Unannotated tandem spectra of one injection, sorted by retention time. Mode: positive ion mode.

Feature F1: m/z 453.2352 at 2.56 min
m/z|relative abundance
136.076|100
183.105|96
432.218|96
138.041|92
133.083|88
210.111|88
226.069|88
321.133|88
125.101|84
167.073|84
221.054|84
305.095|84
367.105|84
400.234|84
417.129|84
115.040|80
117.055|80
147.072|80
195.113|80
258.156|80
304.179|80
371.100|80
398.188|80
428.729|80
450.271|80
140.123|76
167.029|76
371.832|76
379.152|76
251.120|68
271.100|64
451.202|60
329.143|56

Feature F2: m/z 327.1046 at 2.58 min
m/z|relative abundance
285.277|100
267.267|18
286.281|13
175.039|12
303.286|12
119.047|8
109.102|8
97.102|7
123.113|7
243.242|7
163.038|6
192.190|5
193.137|5
151.077|5
268.276|5
268.069|5
287.285|5
137.131|5
155.188|5
125.063|5
147.043|5
117.094|4
150.067|4
201.186|4
211.147|4
215.205|4
268.033|4
95.085|4
101.061|4
114.091|4
152.159|4
159.078|4
165.067|4
174.049|4
205.049|4
207.093|4

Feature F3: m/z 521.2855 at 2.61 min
m/z|relative abundance
271.114|100
120.077|64
185.162|64
211.098|62
518.603|62
263.144|52
129.102|51
307.117|51
275.163|49
476.947|49
109.062|46
262.152|46
518.948|46
168.110|43
177.007|43
519.722|43
110.096|41
365.690|41
185.129|39
294.147|39
348.688|39
443.217|39
473.986|39
491.158|39
168.035|38
336.176|38
337.108|38
402.716|38
407.209|38
447.071|38
479.939|38
504.086|38
148.062|36
209.089|36
384.155|36

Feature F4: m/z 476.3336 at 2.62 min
m/z|relative abundance
459.281|100
460.282|27
177.112|21
133.086|18
221.138|11
265.164|9
371.230|9
235.142|8
309.192|7
415.249|7
425.716|5
327.202|5
310.190|4
271.119|3
344.688|3
461.287|3

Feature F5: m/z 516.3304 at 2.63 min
m/z|relative abundance
499.275|100
500.279|35
217.105|9
501.281|9
99.044|7
411.222|7
261.133|7
289.154|7
455.232|7
306.165|6
285.159|6
102.054|6
199.098|6
475.927|6
175.093|5
511.541|5
346.105|5
461.060|5
129.101|5
263.086|5
285.212|5
310.667|5
189.061|5
445.156|5
497.319|5
101.047|4
178.051|4
248.072|4
263.157|4
281.134|4
287.180|4
290.142|4
305.162|4
306.086|4
361.096|4
439.274|4

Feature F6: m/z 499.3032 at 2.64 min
m/z|relative abundance
497.237|100
132.101|53
492.936|40
137.059|36
227.103|34
203.141|31
350.215|31
220.109|27
290.162|27
237.136|27
356.144|24
271.092|23
305.159|23
449.246|22
166.062|21
455.243|20
240.134|19
493.281|18
199.108|18
316.173|17
481.252|17
310.131|16
451.281|15
223.155|15
257.138|15
387.184|15
176.122|14
239.118|14
273.107|14
479.734|14
496.996|14
168.069|13
138.066|13
301.239|13
320.125|13
435.710|13

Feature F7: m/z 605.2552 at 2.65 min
m/z|relative abundance
603.329|100
250.115|60
267.124|54
112.021|46
301.042|46
528.652|46
603.613|46
166.087|44
365.133|44
557.876|44
132.105|42
237.142|42
375.044|42
110.069|40
311.136|40
340.161|40
428.169|40
453.733|40
138.092|39
179.074|39
190.092|39
227.065|39
303.088|39
304.134|39
602.212|39
114.099|37
185.166|37
241.135|37
294.149|37
319.116|37
478.694|37
568.776|37
595.997|37
129.104|35
213.084|35
265.149|35

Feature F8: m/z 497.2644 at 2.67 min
m/z|relative abundance
225.089|100
279.135|100
183.116|70
193.115|70
86.092|68
166.105|68
267.155|68
225.167|65
379.171|65
486.257|65
495.735|65
237.136|62
280.124|62
416.139|62
420.148|62
477.741|62
249.148|59
281.135|59
282.138|59
283.158|59
327.042|59
327.182|59
398.216|59
425.712|59
152.041|57
195.106|57
196.060|57
209.014|57
249.115|57
267.236|57
352.660|57
109.024|54
338.103|54

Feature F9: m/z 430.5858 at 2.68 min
m/z|relative abundance
251.126|100
252.131|27
179.057|19
233.118|18
201.093|17
173.097|14
271.072|11
190.131|11
424.886|11
205.088|10
415.249|10
169.049|10
372.173|10
192.083|10
249.123|10
421.877|10
129.104|9
362.101|9
379.663|9
415.296|9
97.103|9
114.972|9
209.107|9
348.172|9
162.102|8
197.033|8
288.154|8
365.066|8
376.219|8
187.110|8
221.083|8
245.131|8
267.151|8
318.118|8
374.170|8
381.203|8

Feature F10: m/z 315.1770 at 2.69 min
m/z|relative abundance
279.137|100
211.076|35
120.080|25
149.060|23
280.141|14
205.093|12
297.147|9
107.047|8
155.060|7
199.074|7
298.144|7
241.087|7
133.068|7
225.093|7
237.094|7
105.033|6
188.067|5
248.035|5
253.121|5
91.054|5
194.066|5
197.101|5
243.125|5
143.070|5
152.061|5
202.108|5
224.147|5
141.092|4
154.080|4
299.220|4
271.127|4
272.143|4
295.190|4
122.033|4
129.068|4
132.080|4

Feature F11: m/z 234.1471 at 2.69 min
m/z|relative abundance
217.105|100
173.081|23
219.103|19
175.073|11
199.094|11
155.062|10
113.055|10
170.983|9
173.127|9
174.086|9
97.065|8
111.043|8
118.071|8
131.095|7
192.096|7
125.090|7
218.107|5

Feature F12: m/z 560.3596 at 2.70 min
m/z|relative abundance
543.301|100
181.049|30
349.186|14
544.306|13
393.214|10
127.038|9
261.128|8
343.099|7
177.110|7
478.489|7
243.125|7
548.253|7
123.043|6
158.094|6
270.149|6
484.168|6
133.084|6
185.085|6
199.145|6
316.062|6
333.190|6
551.984|6
89.056|6
193.079|6
230.113|6
129.056|5
281.121|5
328.190|5
472.174|5
99.042|5
140.047|5
155.070|5
259.121|5
264.109|5
343.149|5
452.239|5

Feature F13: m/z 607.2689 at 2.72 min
m/z|relative abundance
605.219|100
189.049|16
373.121|10
187.068|10
474.226|9
604.314|8
143.073|8
209.121|8
226.143|8
250.112|8
365.187|8
427.211|8
223.021|8
229.107|8
573.308|8
143.120|7
267.169|7
311.140|7
320.050|7
546.077|7
604.368|7
120.082|7
129.104|7
213.078|7
238.094|7
239.068|7
271.032|7
343.119|7
366.229|7
604.971|7
161.065|7
171.111|7
220.124|7
237.117|7
265.137|7
297.141|7

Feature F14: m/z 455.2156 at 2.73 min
m/z|relative abundance
239.088|100
240.093|18
110.071|13
227.093|7
423.233|7
241.096|6
303.042|6
144.069|5
102.053|5
448.219|5
212.120|5
239.056|5
209.079|5
249.094|5
110.029|4
193.084|4
120.081|4
155.081|4
163.075|4
203.112|4
227.116|4
406.206|4
453.170|4
241.148|4
371.191|4
385.160|4
223.151|4
271.108|4
448.779|4
453.335|4
116.066|4
168.068|4
205.132|4
231.097|4
235.081|4
349.081|4

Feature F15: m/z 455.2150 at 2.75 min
m/z|relative abundance
239.089|100
227.098|18
240.092|17
123.043|15
453.349|13
453.180|12
453.224|11
208.084|10
213.127|10
188.097|9
243.059|9
282.128|9
179.097|9
186.068|9
371.161|9
135.048|9
182.066|9
187.103|9
197.108|9
239.127|9
110.070|8
120.079|8
195.070|8
212.142|8
313.187|8
356.167|8
121.029|8
167.034|8
248.144|8
130.089|7
135.099|7
137.024|7
245.982|7
264.086|7
364.121|7
382.154|7

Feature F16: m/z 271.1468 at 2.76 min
m/z|relative abundance
255.114|100
227.102|70
141.087|63
269.140|58
161.070|52
126.043|43
259.108|43
116.074|42
137.099|42
251.084|42
132.036|40
189.042|40
163.031|37
174.073|37
196.088|37
229.215|37
241.138|37
112.989|35
133.080|35
187.030|35
190.049|35
205.092|35
250.093|35
269.245|35
193.043|33
223.018|33
227.065|33
251.245|33
98.973|32
142.092|32
193.117|32
207.059|32
261.125|32
233.071|27
253.166|27

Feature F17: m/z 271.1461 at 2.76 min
m/z|relative abundance
255.127|100
161.060|84
251.076|84
207.063|76
269.133|73
249.069|57
174.075|53
269.222|51
131.049|49
160.058|49
269.170|49
116.073|47
123.114|47
130.061|47
226.954|47
236.166|47
134.101|45
227.106|45
241.086|45
209.118|43
233.124|43
234.158|43
235.092|43
139.113|41
139.143|41
202.014|41
211.121|41
254.169|41
142.036|39
145.018|39
148.057|39
153.014|39
175.102|39
231.019|39
233.067|37
235.122|37

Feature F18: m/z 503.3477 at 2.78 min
m/z|relative abundance
177.112|100
133.086|99
221.133|37
265.165|24
175.094|22
459.278|17
134.087|16
309.195|14
371.227|13
136.075|12
120.082|10
126.056|10
286.133|10
150.060|9
415.249|9
397.236|8
318.129|8
393.710|8
131.074|8
451.884|8
470.460|8
195.117|7
223.147|7
398.253|7
406.038|7
452.882|7
496.251|7
367.124|7
117.090|7
238.083|7
279.121|7
301.004|7
371.127|7
169.049|6
284.119|6
378.877|6

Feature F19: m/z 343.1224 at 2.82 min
m/z|relative abundance
181.050|100
163.076|26
182.051|20
325.093|20
105.033|14
199.060|12
155.067|7
213.159|7
143.104|6
127.038|5
140.049|5
341.157|5
97.027|5
341.100|5
185.163|4
145.048|4
341.262|4
125.025|4
171.060|4
110.035|3
183.055|3
309.179|3

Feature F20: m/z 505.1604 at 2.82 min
m/z|relative abundance
181.051|100
213.187|62
494.088|55
184.045|51
263.163|51
120.080|49
343.097|49
153.055|47
153.100|47
195.173|45
248.069|45
410.134|45
125.069|43
272.091|43
279.147|43
342.652|43
137.061|42
186.120|42
205.103|42
205.143|42
378.908|42
488.997|42
503.311|42
137.129|40
146.054|40
205.052|40
268.069|40
468.225|40
503.249|40
133.089|38
208.994|38
231.124|38
267.099|38
288.114|38
327.196|38
374.213|38

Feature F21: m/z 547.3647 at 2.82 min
m/z|relative abundance
133.086|100
177.112|49
265.164|32
221.141|27
503.302|25
545.201|22
131.073|18
371.228|17
283.179|15
267.175|13
178.117|12
353.217|12
459.290|12
120.080|11
277.111|11
266.166|10
391.712|10
397.250|10
110.071|9
309.192|9
445.231|9
105.036|8
121.082|8
134.090|8
229.028|8
379.187|8
485.920|8
113.068|8
182.092|8
255.114|8
262.080|8
327.192|8
117.092|8
161.114|8
176.105|8
219.125|8

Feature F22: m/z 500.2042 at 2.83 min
m/z|relative abundance
181.049|100
343.103|41
199.062|37
344.102|21
325.089|21
153.054|20
182.052|17
125.060|10
135.046|10
490.519|9
107.086|8
143.047|8
236.145|8
429.233|8
154.056|8
140.048|8
299.224|8
422.122|8
173.981|7
110.067|7
158.082|7
271.111|7
408.698|7
429.128|7
95.047|7
156.073|7
186.036|7
213.121|7
304.096|7
425.163|7
498.592|7
115.057|6
168.087|6
174.065|6
183.084|6
265.111|6

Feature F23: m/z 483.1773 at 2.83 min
m/z|relative abundance
181.049|100
153.056|13
231.068|12
182.054|11
343.103|10
199.059|7
108.018|7
241.070|7
122.037|6
249.075|6
325.091|6
344.110|6
171.061|6
267.161|6
283.080|6
124.055|6
175.050|6
247.090|6
393.709|6
191.015|5
317.073|5
115.051|5
123.045|5
154.058|5
193.056|5
201.072|5
289.039|5
110.071|5
188.042|5
199.104|5
238.801|5
265.144|5
299.065|5
110.035|5
174.086|5
185.115|5

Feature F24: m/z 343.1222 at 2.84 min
m/z|relative abundance
181.050|100
163.074|31
325.089|28
199.059|17
155.070|13
182.054|12
140.046|10
105.033|8
341.192|8
127.039|7
139.033|5
145.050|4
183.054|4
109.030|4
164.080|3
123.013|3
235.058|3

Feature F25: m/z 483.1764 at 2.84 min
m/z|relative abundance
181.050|100
231.065|28
283.086|16
343.102|14
182.054|11
199.058|11
139.038|8
151.037|8
249.079|8
183.054|7
232.073|7
325.090|6
424.729|6
477.694|6
127.038|5
331.219|5
128.042|5
193.087|5
234.084|5
274.092|5
338.111|5
417.174|5
121.032|5
138.092|5
297.195|5
219.142|5
238.080|5
319.080|5
463.543|5
123.048|5
130.068|5
137.059|5
185.048|5
227.065|5
284.152|5
154.078|4

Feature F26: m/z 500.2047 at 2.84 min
m/z|relative abundance
181.049|100
343.103|29
153.054|14
325.092|14
182.054|13
183.057|13
199.059|12
107.086|7
342.078|7
429.231|7
121.029|7
120.084|6
344.103|6
193.015|6
319.144|6
283.158|6
121.102|5
125.062|5
129.099|5
190.071|5
226.155|5
261.039|5
293.154|5
390.167|5
432.095|5
497.510|5
207.096|5
488.966|5
119.047|5
236.105|5
273.049|5
381.086|5
429.693|5
140.045|5
167.068|5
263.095|5

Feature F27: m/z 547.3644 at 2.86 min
m/z|relative abundance
133.085|100
177.112|91
221.138|29
265.167|21
175.096|12
309.188|10
415.247|8
222.140|8
353.212|8
371.226|8
429.218|8
185.084|7
485.293|7
503.303|7
131.071|6
239.151|6
207.118|6
134.089|6
283.176|6
285.135|6
441.270|5
266.176|5
337.108|5
328.137|5
397.242|5
219.128|4
223.161|4
476.235|4
241.976|4
527.300|4
538.489|4
279.141|4
336.650|4
517.231|4
95.060|4
166.062|4

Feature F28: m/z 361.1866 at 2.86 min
m/z|relative abundance
163.075|100
181.087|25
317.137|21
105.034|20
167.070|20
161.058|18
283.099|16
285.117|16
318.139|13
251.108|13
164.081|12
191.107|12
253.086|12
189.092|11
286.114|11
200.182|11
137.063|10
315.120|10
161.096|10
331.152|10
205.086|9
227.071|9
181.059|9
193.084|9
116.075|8
120.080|8
106.035|8
224.073|8
260.095|8
134.071|7
162.077|7
196.052|7
207.079|7
352.190|7
145.049|7
182.071|7

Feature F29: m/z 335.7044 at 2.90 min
m/z|relative abundance
327.176|100
327.674|43
208.102|33
316.685|31
316.187|26
149.059|21
111.083|21
174.083|20
194.086|19
141.078|18
275.146|18
230.118|17
250.999|17
261.829|17
99.045|17
186.084|17
187.043|17
144.071|16
183.078|16
325.196|16
333.193|16
135.090|15
164.074|15
202.111|15
252.134|15
319.045|15
320.161|15
129.104|15
206.984|15
306.162|15
307.194|15
317.077|15
327.256|15
328.674|15
133.086|14
173.056|14

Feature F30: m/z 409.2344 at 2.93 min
m/z|relative abundance
247.085|100
265.092|37
147.029|16
131.038|15
363.209|14
175.064|11
248.088|11
407.157|10
113.027|10
149.049|10
201.079|9
249.116|9
404.885|9
97.024|8
219.090|8
275.153|7
129.023|7
237.100|7
278.125|7
364.214|7
320.076|6
133.087|6
327.110|6
246.082|6
147.048|6
165.051|6
256.068|6
277.132|6
279.164|6
357.138|6
111.008|5
266.102|4
193.069|4

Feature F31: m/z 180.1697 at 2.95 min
m/z|relative abundance
163.133|100
107.071|62
101.095|17
154.074|17
164.136|12
147.045|8
119.057|7
161.061|6
163.026|5
126.043|4
108.073|3
119.104|3
157.049|3

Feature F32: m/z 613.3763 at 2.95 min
m/z|relative abundance
285.125|100
610.308|89
486.258|80
571.724|71
260.079|69
139.082|66
186.082|66
233.075|66
497.209|66
505.587|66
557.317|66
577.290|66
581.900|66
181.046|63
201.131|63
216.996|63
309.120|63
516.237|63
574.623|63
610.702|63
152.139|60
238.095|60
497.293|60
105.057|57
136.079|57
159.093|57
191.081|57
193.164|57
279.068|57
291.108|57
431.182|57
481.198|57
506.276|57
515.248|57
530.015|57
532.669|57

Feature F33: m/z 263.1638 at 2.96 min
m/z|relative abundance
227.128|100
245.138|76
171.101|58
189.112|35
182.106|29
125.097|28
209.154|24
228.131|19
246.139|16
217.048|11
228.168|11
107.085|10
143.106|9
227.162|9
153.090|9
197.136|8
127.114|7
235.063|7
210.157|7
222.011|7
97.105|6
135.080|6
154.074|5
261.132|5
205.989|5
232.042|5
127.072|5
210.022|5
219.088|5
263.166|5
126.098|5
202.116|5
247.103|5
229.139|4
173.139|4
175.066|4

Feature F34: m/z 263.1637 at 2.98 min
m/z|relative abundance
227.128|100
245.137|54
189.113|38
125.096|34
171.102|34
228.133|19
227.165|14
246.142|14
97.101|11
235.067|11
153.093|10
155.072|10
209.156|9
109.099|6
165.064|6
223.137|6
227.203|6
183.114|6
202.099|6
261.106|6
135.945|6
146.002|5
154.098|5
178.997|5
217.046|5
173.994|5
182.107|5
205.979|5
243.174|5
107.085|5
126.098|5
190.115|5
206.007|5
210.157|5
95.090|5
172.106|5

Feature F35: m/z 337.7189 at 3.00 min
m/z|relative abundance
329.186|100
318.196|43
133.086|36
232.130|30
318.696|26
329.688|24
233.071|24
254.142|23
188.102|21
177.109|16
327.209|14
335.222|14
265.162|13
196.091|11
274.161|10
276.159|10
305.158|10
166.090|10
198.089|10
314.703|10
155.097|9
240.109|9
307.171|9
118.069|9
210.115|9
221.137|9
180.081|8
182.036|8
228.076|8
327.670|8
123.043|8
219.116|8
237.114|8
257.109|8
336.195|8

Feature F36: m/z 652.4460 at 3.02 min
m/z|relative abundance
635.385|100
636.387|54
307.148|29
265.163|22
110.071|20
628.383|19
337.101|18
623.587|18
182.060|16
173.059|16
338.108|16
201.125|15
167.084|14
344.963|14
357.087|14
403.143|14
462.234|14
601.787|14
181.112|14
353.200|14
261.170|13
305.085|13
107.080|13
132.078|13
136.094|13
193.094|13
208.116|13
255.086|13
267.057|13
283.171|13
340.176|13
347.112|13
394.207|13
488.175|13
161.078|12
167.065|12

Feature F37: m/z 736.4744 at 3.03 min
m/z|relative abundance
719.405|100
720.403|42
721.411|12
131.074|9
133.085|9
604.233|8
199.102|8
305.157|8
221.138|7
243.123|7
734.377|7
349.196|7
99.045|6
675.388|6
173.132|6
302.154|6
309.191|6
590.864|6
722.412|6
477.181|6
129.107|5
167.068|5
217.102|5
539.283|5
631.350|5
734.965|5
135.079|5
221.066|5
261.137|5
125.076|5
138.134|5
155.077|5
171.093|5
192.080|5
232.056|5
248.975|5

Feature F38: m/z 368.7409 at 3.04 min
m/z|relative abundance
360.206|100
360.708|33
236.138|28
209.154|27
133.086|22
241.133|19
367.208|17
177.111|16
285.160|16
218.130|15
367.169|13
252.126|12
263.151|11
230.112|9
261.134|8
307.175|8
99.042|8
197.113|7
318.165|7
208.097|7
283.175|7
361.713|7
134.094|7
219.125|7
327.211|6
361.210|6
367.139|6
338.200|5
210.157|5
274.145|5
349.186|5
366.139|5
340.183|5
237.143|5
333.150|5
286.143|5

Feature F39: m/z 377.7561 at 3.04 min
m/z|relative abundance
371.197|100
360.206|56
371.696|42
360.711|33
369.223|30
233.130|20
375.197|16
368.719|14
361.205|14
159.092|13
216.104|13
296.152|11
372.199|10
177.094|9
252.130|9
349.184|9
331.178|9
133.085|9
131.075|8
144.081|7
318.665|7
252.097|7
289.225|7
318.165|7
155.067|7
185.113|7
189.114|7
263.145|7
361.715|7
161.063|7
164.069|7
167.068|7
230.112|7
241.143|7
351.198|7
195.119|6

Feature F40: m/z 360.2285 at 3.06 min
m/z|relative abundance
351.201|100
163.074|57
351.702|31
188.103|23
133.085|21
210.118|19
352.200|15
106.038|14
232.128|13
277.095|13
340.709|13
166.086|13
254.140|12
105.034|11
276.150|11
179.067|11
221.139|10
343.146|10
233.069|9
349.230|8
355.818|8
341.211|8
164.079|8
325.178|8
144.079|7
205.123|7
349.732|7
225.107|7
263.144|7
317.176|7
318.140|7

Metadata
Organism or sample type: Homo sapiens
Mass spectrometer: maXis
Study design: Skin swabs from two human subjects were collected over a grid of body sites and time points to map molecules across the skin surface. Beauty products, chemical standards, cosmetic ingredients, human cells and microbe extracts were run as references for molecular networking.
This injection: material: skin swab
Dataset: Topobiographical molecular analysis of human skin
